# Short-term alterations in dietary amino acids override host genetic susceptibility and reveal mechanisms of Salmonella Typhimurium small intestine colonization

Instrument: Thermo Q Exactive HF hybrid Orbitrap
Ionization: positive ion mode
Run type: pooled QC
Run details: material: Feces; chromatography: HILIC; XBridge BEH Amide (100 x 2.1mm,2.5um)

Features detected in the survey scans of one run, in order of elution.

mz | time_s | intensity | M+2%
131.129 | 502 | 2.2e6 | -
187.144 | 503 | 1.9e6 | -
428.220 | 503 | 5.2e5 | -
259.092 | 503 | 4.1e5 | -
152.124 | 503 | 1.5e6 | -
325.113 | 503 | 9.4e5 | -
397.219 | 503 | 6.8e5 | -
354.213 | 504 | 9.4e5 | -
365.239 | 504 | 7.1e5 | -
218.114 | 505 | 3.4e6 | -
243.170 | 505 | 2.0e6 | -
365.105 | 505 | 1.4e6 | -
403.193 | 505 | 9.2e5 | -
151.154 | 505 | 4.0e5 | -
204.098 | 505 | 1.6e6 | -
403.230 | 505 | 5.8e5 | -
373.172 | 505 | 4.2e5 | -
558.361 | 505 | 9.4e5 | -
152.628 | 505 | 7.7e5 | -
400.771 | 505 | 6.8e5 | -
310.095 | 506 | 8.9e5 | -
515.330 | 506 | 7.1e5 | -
707.221 | 506 | 5.5e5 | -
333.140 | 506 | 4.9e5 | -
230.113 | 506 | 4.6e5 | -
116.034 | 506 | 2.4e6 | -
265.111 | 506 | 1.2e6 | -
317.145 | 506 | 8.6e5 | -
721.237 | 506 | 7.7e5 | -
589.355 | 506 | 6.1e5 | -
473.308 | 506 | 5.2e5 | -
204.098 | 506 | 2.4e6 | -
389.239 | 506 | 9.2e5 | -
405.161 | 506 | 4.6e5 | -
477.164 | 507 | 7.1e5 | -
374.239 | 507 | 1.8e6 | -
361.244 | 507 | 1.5e6 | -
195.086 | 507 | 8.1e5 | -
600.371 | 507 | 7.6e5 | -
428.287 | 507 | 6.8e5 | -
357.139 | 507 | 6.0e5 | -
561.365 | 507 | 5.3e5 | -
492.181 | 507 | 5.0e5 | -
480.281 | 507 | 4.8e5 | -
116.034 | 507 | 3.3e6 | -
374.165 | 507 | 2.1e6 | -
187.071 | 507 | 1.0e6 | -
186.087 | 507 | 6.6e5 | -
536.218 | 507 | 5.4e5 | -
235.092 | 507 | 4.5e5 | -
375.235 | 507 | 4.1e5 | -
204.098 | 507 | 3.0e6 | -
74.024 | 508 | 2.1e6 | -
491.180 | 508 | 1.9e6 | -
287.135 | 508 | 9.9e5 | -
735.252 | 508 | 7.0e5 | -
331.234 | 508 | 2.2e6 | -
560.863 | 508 | 1.0e6 | -
379.121 | 508 | 1.4e6 | -
246.097 | 508 | 1.3e6 | -
348.140 | 508 | 1.2e6 | -
356.193 | 508 | 9.9e5 | -
641.367 | 508 | 7.9e5 | -
184.108 | 508 | 5.7e5 | -
319.161 | 508 | 5.2e5 | -
363.187 | 508 | 1.0e6 | -
715.409 | 508 | 7.2e5 | -
278.135 | 508 | 6.2e5 | -
575.280 | 508 | 4.4e5 | -
345.249 | 509 | 2.2e6 | -
987.483 | 509 | 2.2e6 | -
135.048 | 509 | 1.8e6 | -
402.246 | 509 | 6.0e5 | -
188.176 | 509 | 1.7e6 | -
329.157 | 509 | 9.5e5 | -
238.038 | 509 | 5.5e5 | -
322.161 | 509 | 4.6e5 | -
351.158 | 509 | 4.6e5 | -
317.218 | 510 | 2.2e6 | -
216.087 | 510 | 3.9e5 | -
417.245 | 510 | 1.6e6 | -
400.240 | 510 | 3.4e6 | -
312.166 | 510 | 5.2e5 | -
398.203 | 510 | 4.2e5 | -
548.283 | 510 | 4.2e5 | -
144.618 | 510 | 2.2e6 | -
488.283 | 510 | 4.4e5 | -
446.297 | 510 | 4.4e5 | -
630.382 | 511 | 4.8e5 | -
361.171 | 511 | 3.9e5 | -
389.250 | 511 | 4.6e5 | -
287.117 | 511 | 4.2e5 | -
345.224 | 512 | 6.8e5 | -
520.839 | 512 | 5.0e5 | -
144.618 | 512 | 3.3e6 | -
343.172 | 512 | 1.1e6 | -
475.241 | 512 | 7.8e5 | -
326.182 | 512 | 5.6e5 | -
446.152 | 512 | 4.0e5 | -
145.119 | 513 | 4.8e5 | -
